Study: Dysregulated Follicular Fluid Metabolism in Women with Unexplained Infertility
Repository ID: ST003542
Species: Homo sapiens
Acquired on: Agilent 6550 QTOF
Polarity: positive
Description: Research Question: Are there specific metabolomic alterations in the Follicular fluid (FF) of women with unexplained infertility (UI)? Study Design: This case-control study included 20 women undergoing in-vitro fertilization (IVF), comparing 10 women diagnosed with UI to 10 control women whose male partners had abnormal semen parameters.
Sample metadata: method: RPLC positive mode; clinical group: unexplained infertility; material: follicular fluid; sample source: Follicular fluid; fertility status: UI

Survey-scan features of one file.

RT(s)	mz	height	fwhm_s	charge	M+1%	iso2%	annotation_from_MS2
470	150.125	2.3e4	21	-	-	-
470	201.042	1.1e4	216	-	-	-
473	455.307	4.0e4	39	1	28	-
473	444.245	1.2e4	31	1	28	-
477	462.292	2.9e4	43	1	31	-
477	312.155	1.6e4	70	1	23	-
477	412.282	1.1e4	36	-	-	-
486	255.080	1.7e4	54	1	18	-
490	431.309	2.1e4	60	-	-	-
490	357.273	1.7e4	22	-	-	-
490	396.322	1.1e4	27	-	-	-
490	279.227	1.1e4	45	1	22	-
493	445.291	1.4e4	39	1	31	-
498	468.303	2.3e5	33	1	20	4	LPC 14:0, C22H46NO7P [M+H]+
498	271.201	3.5e4	42	1	21	-
498	372.306	1.7e4	35	1	23	-
498	440.351	1.5e4	30	-	-	-
498	490.283	1.5e4	38	1	30	-
504	399.321	4.2e4	30	1	28	-
509	397.305	1.9e4	58	-	-	-
509	512.328	1.7e4	32	-	-	-
509	484.377	1.6e4	27	1	32	-
509	439.312	1.5e4	27	-	-	-
509	429.295	1.2e4	45	1	39	-
509	437.297	1.1e4	27	1	33	-
512	494.319	6.6e5	27	1	26	-
512	478.287	6.8e4	25	1	23	-	C23H45NO7P+
512	516.299	4.1e4	24	1	27	-
512	398.320	3.0e4	27	-	-	-
512	413.299	2.6e4	40	-	-	-
512	500.269	1.4e4	24	1	28	-
512	550.268	1.2e4	25	-	-	-
512	564.299	1.2e4	27	1	33	-
512	540.303	1.1e4	47	1	31	-
515	482.318	2.0e5	25	1	23	4
515	330.332	8.3e4	25	1	20	2
515	502.287	5.0e4	25	1	29	-
515	504.299	1.7e4	29	1	29	17
515	528.403	1.6e4	25	1	28	-
515	600.271	1.4e4	21	1	32	41
519	542.316	4.8e5	29	1	27	-
519	279.643	2.2e4	32	2	32	-
519	526.288	2.1e4	28	-	-	-
519	558.288	1.3e4	24	1	36	21
519	572.429	1.1e4	24	1	34	-
522	520.334	6.8e6	30	1	28	-	LPC 18:2, C26H50NO7P [M+H]+
522	566.314	7.4e4	30	1	28	-
522	502.320	3.6e4	30	1	27	-
522	454.286	2.9e4	28	-	-	-
522	539.306	1.6e4	30	2	59	-
526	544.333	1.7e6	37	1	28	-	C26H52NNaO7P+
526	424.337	2.9e4	33	1	30	-
526	527.306	2.8e4	30	2	51	-
526	508.332	2.4e4	41	1	26	-
526	989.644	1.8e4	26	1	51	-
530	774.970	1.9e4	30	2	79	-
530	786.970	1.4e4	26	2	85	-
530	590.313	1.2e4	58	1	35	-
533	568.333	3.1e5	43	1	29	-
533	184.070	9.9e4	48	1	7	-
537	480.302	1.6e4	33	1	24	-
537	296.664	1.1e4	43	2	55	-
542	496.336	1.1e7	53	1	38	6	LPC 16:0, C24H50NO7P [M+H]+
542	991.663	1.6e6	27	1	53	16
542	478.323	1.4e5	40	1	25	-	C24H49NO6P+
542	400.336	3.4e4	38	-	-	-
542	267.643	2.5e4	43	2	28	-
542	762.970	2.4e4	30	2	79	-
542	304.295	1.2e4	43	1	24	-
545	515.307	4.3e4	40	2	53	-
549	459.242	2.3e4	50	-	-	-
549	775.976	1.6e4	37	2	72	-
549	975.663	1.1e4	25	1	56	-
552	518.316	8.2e5	53	1	26	-	C24H50NNaO7P+
552	570.348	1.7e5	35	1	29	-
552	104.105	6.2e4	82	1	6	-
552	977.676	1.2e4	24	1	50	13
552	240.265	1.1e4	43	1	18	-
556	522.349	3.7e6	35	1	26	-	LPC 18:1, C26H52NO7P [M+H]+
556	426.352	5.2e4	32	1	28	-
556	534.288	2.6e4	53	1	30	18
556	528.315	2.3e4	36	2	50	-
556	634.444	1.1e4	28	1	37	-
560	480.339	1.5e5	32	1	23	-
560	530.343	4.4e4	32	1	34	-
560	504.337	3.1e4	36	1	30	-
560	352.315	1.6e4	28	1	27	-
560	485.278	1.1e4	27	1	39	-
562	510.350	3.4e5	31	1	24	4
562	482.354	1.9e5	32	1	23	4
562	358.362	3.5e4	25	1	24	-
562	399.320	3.0e4	31	-	-	-
562	532.331	2.2e4	31	1	33	23
562	576.272	1.4e4	68	1	26	39
569	548.363	1.9e5	35	1	26	-
569	508.370	1.8e5	35	1	25	-
569	572.362	5.1e4	44	1	32	-
569	536.361	1.6e4	34	1	35	-
569	284.290	1.1e4	34	1	20	-
577	506.353	5.4e4	34	1	30	-
577	529.322	2.0e4	37	2	52	-
577	428.367	1.1e4	31	-	-	-
580	524.366	8.4e6	31	1	31	5	LPC 18:0, C26H54NO7P [M+H]+
580	546.349	7.9e5	63	1	28	-	LPC 20:3, C28H52NO7P [M+H]+
580	440.403	6.1e4	24	1	30	5
580	397.304	3.4e4	31	1	30	-
580	310.306	3.3e4	31	-	-	-
580	543.333	2.9e4	21	2	47	-
580	562.319	1.8e4	34	1	30	-
580	487.272	1.4e4	37	1	22	-
580	281.659	1.3e4	34	2	32	-
583	381.292	2.0e4	27	1	24	-
583	341.300	1.4e4	31	1	24	-
583	311.305	1.3e4	31	-	-	-
587	550.380	3.5e5	24	1	28	-	C28H57NO7P+
587	604.302	1.9e4	37	1	32	40
587	268.295	1.4e4	24	-	-	-
587	401.337	1.1e4	80	1	34	-
590	540.419	1.5e5	19	1	32	7
590	336.321	3.2e4	22	1	24	-
590	538.380	2.9e4	25	1	31	-
590	431.378	2.5e4	19	1	26	-
590	536.415	1.5e4	13	-	-	-
590	512.422	1.1e4	28	1	35	-
596	436.336	4.4e4	28	1	29	-
596	391.278	3.4e4	25	1	26	8
596	413.260	1.9e4	23	1	30	-
596	312.321	1.3e4	25	-	-	-
596	469.382	1.1e4	25	-	-	-
596	514.438	1.1e4	37	-	-	-
599	675.667	6.1e4	25	1	46	10
599	360.318	5.2e4	29	1	24	-
599	447.340	1.1e4	54	1	40	-
602	682.356	5.8e6	22	1	37	8
602	637.298	2.9e6	19	1	33	7
602	338.337	2.4e6	25	1	20	2
602	659.280	2.8e5	19	1	32	6
602	668.340	2.7e5	19	1	33	6
602	654.324	2.6e5	22	1	34	6
602	974.629	2.5e5	19	1	58	16
602	581.235	1.1e5	19	1	27	7
602	321.310	1.0e5	23	1	21	3
602	468.434	6.1e4	23	1	32	-
602	303.300	2.7e4	19	1	25	-
602	576.323	2.2e4	34	1	41	-
602	695.346	1.1e4	25	-	-	-
602	716.337	1.1e4	22	1	58	-
605	696.368	7.9e4	22	1	35	9
605	621.302	4.5e4	22	1	34	9
605	666.359	3.9e4	22	1	34	-
605	563.421	2.4e4	22	-	-	-
605	482.412	1.2e4	34	1	39	-
610	568.451	1.7e5	20	1	33	7
610	383.394	7.5e4	34	1	25	-
610	552.392	3.1e4	41	1	31	-
610	763.387	1.6e4	28	1	44	39
613	578.411	1.2e5	25	1	31	-
613	586.496	3.5e4	25	1	35	-
613	521.413	3.1e4	31	-	-	-
613	519.396	1.9e4	25	-	-	-
613	584.479	1.5e4	44	1	37	-
613	600.392	1.4e4	25	1	36	-
613	433.360	1.2e4	38	1	37	-
613	538.432	1.2e4	48	-	-	-
613	425.371	1.2e4	48	-	-	-
613	584.304	1.1e4	22	-	-	-
613	449.356	1.0e4	54	1	47	-
615	566.469	4.8e4	23	1	38	-
615	564.440	3.7e4	35	1	36	-
615	542.469	2.5e4	26	1	40	-
615	540.450	2.4e4	26	1	45	-
615	503.402	1.8e4	29	1	38	-
615	368.228	1.7e4	32	1	29	-
615	119.084	1.6e4	90	-	-	-
615	367.221	1.4e4	26	-	-	-
615	488.443	1.2e4	26	1	40	-
615	353.335	1.2e4	26	-	-	-
615	419.342	1.1e4	32	1	28	-
619	638.527	1.2e5	20	1	39	-
619	568.484	9.5e4	15	1	34	-
619	456.434	8.6e4	23	1	29	8
619	464.367	5.1e4	20	1	33	-
619	366.367	4.2e4	20	1	31	-
619	505.418	3.6e4	18	1	38	-
619	419.310	3.5e4	20	1	25	-
619	415.205	3.2e4	96	1	27	-
619	510.444	2.8e4	18	1	34	-
619	523.429	2.6e4	18	-	-	-
619	615.451	2.5e4	26	1	40	-
619	405.366	2.0e4	50	1	32	-
619	383.326	1.8e4	23	1	31	-
619	432.232	1.7e4	93	1	26	-
619	435.375	1.5e4	20	1	43	-
619	547.427	1.5e4	26	-	-	-
619	545.409	1.5e4	20	-	-	-
619	391.351	1.2e4	41	1	28	-
619	529.416	1.2e4	32	1	40	-
619	656.536	1.1e4	26	1	46	-
619	223.165	1.1e4	47	-	-	-
619	441.291	1.0e4	20	-	-	-
621	640.544	5.0e5	18	1	41	-
621	577.475	1.1e5	25	1	42	-
621	617.467	1.1e5	18	-	-	-
621	585.263	6.6e4	27	1	34	8
621	299.134	5.7e4	27	1	16	-
621	595.490	4.5e4	21	-	-	-
621	592.483	4.3e4	14	-	-	-
621	614.526	4.1e4	27	1	38	-
621	612.511	3.0e4	27	1	42	-
621	626.528	2.8e4	12	1	41	-
621	636.511	2.6e4	23	-	-	-
621	591.452	2.3e4	27	-	-	-
621	369.346	2.0e4	32	1	31	-
621	480.433	1.7e4	18	1	33	-
621	584.254	1.6e4	26	-	-	-
621	652.541	1.6e4	15	1	47	-
621	470.413	1.6e4	20	1	38	-
621	297.237	1.6e4	23	-	-	-
621	475.290	1.5e4	21	1	35	-
621	417.365	1.5e4	23	1	32	-
621	435.341	1.3e4	23	-	-	-
621	610.497	1.2e4	18	1	47	-
621	398.429	1.2e4	18	-	-	-
621	549.446	1.1e4	21	-	-	-
624	642.560	6.0e5	18	1	38	9
624	619.485	1.7e5	18	-	-	-
624	279.227	9.7e4	30	1	17	-
624	609.273	8.1e4	89	1	33	8
624	557.449	5.6e4	22	1	39	-
624	281.243	5.1e4	18	1	16	-
624	618.495	4.5e4	15	-	-	-
624	594.498	3.6e4	27	-	-	-
624	579.489	3.6e4	30	1	40	-
624	628.542	3.4e4	18	1	34	-
624	573.443	2.7e4	22	1	42	-
624	263.232	2.3e4	25	-	-	-
624	251.196	1.6e4	35	-	-	-
624	317.261	1.5e4	15	-	-	-
624	299.253	1.5e4	18	-	-	-
624	403.350	1.3e4	35	1	31	-
624	531.432	1.3e4	18	1	44	-
624	253.248	1.2e4	18	-	-	-
624	482.449	1.0e4	16	-	-	-
628	484.466	3.4e5	16	1	28	5
628	620.517	3.4e5	18	1	37	-
628	596.516	1.0e5	21	1	42	-
628	575.459	9.1e4	22	1	39	-
628	460.263	8.8e4	93	1	28	5
628	533.449	3.2e4	18	1	38	22
628	597.440	3.1e4	18	1	40	-
628	368.419	2.5e4	22	1	27	-
628	385.340	2.4e4	18	1	27	-
628	616.541	2.2e4	27	1	46	-
628	570.498	1.8e4	27	1	38	-
628	606.501	1.8e4	15	1	45	-
628	551.460	1.8e4	22	1	46	-
628	416.358	1.4e4	18	-	-	-
628	647.504	1.3e4	27	1	50	-
631	622.533	2.9e5	18	1	36	-
631	559.464	7.8e4	27	1	37	-
631	538.475	3.4e4	18	1	38	-
631	596.378	2.9e4	18	1	42	-
631	599.456	2.9e4	18	1	43	-
631	590.448	1.8e4	27	-	-	-
631	608.514	1.7e4	18	1	40	-
631	551.321	1.7e4	18	1	36	-
631	606.442	1.5e4	27	1	41	-
631	516.420	1.4e4	24	1	38	-
634	624.547	1.2e5	18	1	32	23
634	598.531	6.0e4	18	1	36	11
634	673.519	4.2e4	24	1	40	-
634	862.613	2.3e4	18	1	48	-
634	884.595	2.1e4	18	1	47	-
634	670.463	1.9e4	21	1	41	-
634	601.472	1.2e4	21	-	-	-
634	610.528	1.1e4	15	1	39	-
637	512.498	2.0e6	17	1	32	5
637	430.374	1.3e5	17	-	-	-
637	429.367	7.8e4	17	-	-	-
637	431.379	6.2e4	17	1	21	-
637	561.479	5.3e4	24	1	36	11
637	531.401	5.3e4	15	1	31	10
637	697.516	3.2e4	20	-	-	-
637	544.451	2.7e4	17	1	38	-
637	556.509	1.4e4	15	-	-	-
637	602.506	1.1e4	21	-	-	-
639	675.536	4.6e5	20	1	40	10
639	568.420	9.9e4	15	1	43	12
639	592.462	9.6e4	15	1	39	-
639	604.521	3.6e4	15	1	39	-
639	520.501	3.3e4	18	1	32	-
639	581.445	1.3e4	18	-	-	-
643	701.552	1.2e6	17	1	41	-	SM 34:2;O2, C39H77N2O6P [M+H]+
643	689.551	1.8e5	20	1	37	8
643	723.532	7.7e4	17	1	48	-	C39H77N2NaO6P+
643	711.530	1.2e4	17	1	49	-
643	551.414	1.1e4	17	-	-	-
646	537.529	3.3e5	15	1	36	6
646	725.548	2.8e5	17	1	39	19
646	582.585	4.7e4	15	1	35	10
646	719.562	1.4e4	24	1	49	-
646	715.563	1.3e4	17	1	57	-
646	572.480	1.2e4	17	1	43	-
649	703.567	5.1e6	19	1	42	11
649	540.529	1.3e6	15	1	35	6
649	184.070	1.2e5	19	1	6	-
649	730.530	6.4e4	16	1	39	-
649	774.553	3.7e4	19	1	45	-
649	754.529	2.8e4	11	1	44	-
649	740.514	2.0e4	16	1	74	-
649	282.275	1.9e4	19	1	21	-
649	798.554	1.2e4	15	1	52	-
649	716.515	1.1e4	19	-	-	-
651	729.582	2.3e5	18	1	49	-
651	756.545	2.2e5	16	1	42	-
651	717.579	2.8e4	16	1	48	-
651	764.514	2.2e4	11	1	45	-
651	776.565	1.8e4	22	1	41	-
651	778.528	1.6e4	16	1	49	-
651	748.522	1.5e4	16	1	51	-
651	751.554	1.3e4	11	-	-	-
651	707.531	1.1e4	18	-	-	-
654	708.504	4.6e5	12	1	44	9
654	780.545	3.5e5	19	1	44	-	C42H80NNaO8P+
654	663.446	2.2e5	12	1	40	9
654	568.559	1.5e5	16	1	36	6
654	565.559	1.0e5	16	1	37	8
654	732.545	9.0e4	19	1	38	-
654	804.542	7.4e4	19	1	45	-
654	744.546	4.2e4	13	-	-	-
654	750.535	2.5e4	16	-	-	-
654	607.382	1.8e4	16	1	36	-
654	610.615	1.7e4	16	1	43	11
654	722.520	1.6e4	10	-	-	-
654	694.486	1.3e4	12	1	47	-
658	758.562	3.9e6	28	1	43	-	PC 34:2, C42H80NO8P [M+H]+
658	782.561	2.2e6	23	1	45	-
658	731.596	1.4e5	31	1	49	12
658	830.557	2.9e4	23	1	46	-
658	828.540	1.8e4	28	1	49	-	C46H80NNaO8P+
658	752.551	1.7e4	23	-	-	-
661	806.562	6.8e5	28	1	52	-	C46H80NO8P [M+H]+
661	766.564	7.2e4	31	1	46	-
661	742.564	4.3e4	33	1	43	-	C42H81NO7P+
664	784.576	1.2e6	36	1	42	-
668	808.576	4.7e5	39	1	41	-
668	768.580	9.7e4	32	1	41	-
668	734.560	7.0e4	44	1	40	10
668	757.611	3.8e4	44	-	-	-
668	596.589	1.9e4	18	1	37	8
672	760.576	1.1e6	47	1	40	-	PC 34:1, C42H82NO8P [M+H]+
672	792.579	3.2e4	47	1	45	-	C46H83NO7P+
672	772.578	3.1e4	18	1	46	-
676	832.573	3.8e4	47	1	50	-
676	744.577	3.4e4	43	1	41	-
680	794.596	1.2e5	40	1	45	-
680	770.593	4.1e4	42	1	39	-
683	810.592	9.0e5	36	1	52	-	C46H85NO8P+
683	818.595	1.4e4	39	1	52	-
687	786.593	1.9e6	36	1	44	28
687	834.592	2.2e5	36	1	50	-
687	762.586	1.2e5	42	1	26	6
687	746.595	3.4e4	36	1	46	17
691	812.607	7.6e5	32	1	49	29
691	785.643	3.2e5	36	-	-	-
691	836.607	1.9e5	32	1	44	-
691	796.610	9.2e4	27	1	43	29
691	772.601	3.3e4	24	-	-	-
691	820.609	2.9e4	32	1	44	-
694	811.660	6.9e5	31	1	68	-
694	787.657	4.4e5	25	1	55	-
694	799.658	9.0e4	28	1	56	-
694	838.620	8.5e4	24	1	44	-
694	822.626	4.5e4	24	1	46	-
694	864.636	3.4e4	25	1	55	-
694	809.637	2.7e4	23	-	-	-
694	773.633	2.3e4	28	-	-	-
694	807.620	1.5e4	23	-	-	-
698	813.675	2.3e6	28	1	49	20	SM 42:2;O2, C47H93N2O6P [M+H]+
698	850.658	1.0e5	23	1	46	-
698	840.636	6.5e4	25	1	44	-
698	824.641	4.0e4	25	1	47	-	C48H91NO7P+
698	848.641	3.4e4	25	1	53	-
698	842.650	2.6e4	23	1	44	19
698	826.657	2.3e4	23	-	-	-
698	833.639	2.1e4	46	-	-	-
698	874.658	1.9e4	28	-	-	-
698	627.526	1.8e4	30	1	47	25
701	835.655	9.2e4	59	-	-	-
701	801.672	6.1e4	25	1	49	15
701	876.675	4.7e4	28	-	-	-
701	716.624	3.9e4	16	1	45	-
701	827.687	3.2e4	28	1	59	24
701	637.296	1.1e4	95	1	33	-
704	367.330	4.4e4	15	1	26	-
704	690.608	3.4e4	21	1	50	-
704	742.639	2.9e4	12	1	55	20
704	844.727	2.5e4	15	1	54	-
704	822.742	2.5e4	18	1	52	-
704	820.728	2.3e4	15	1	55	-
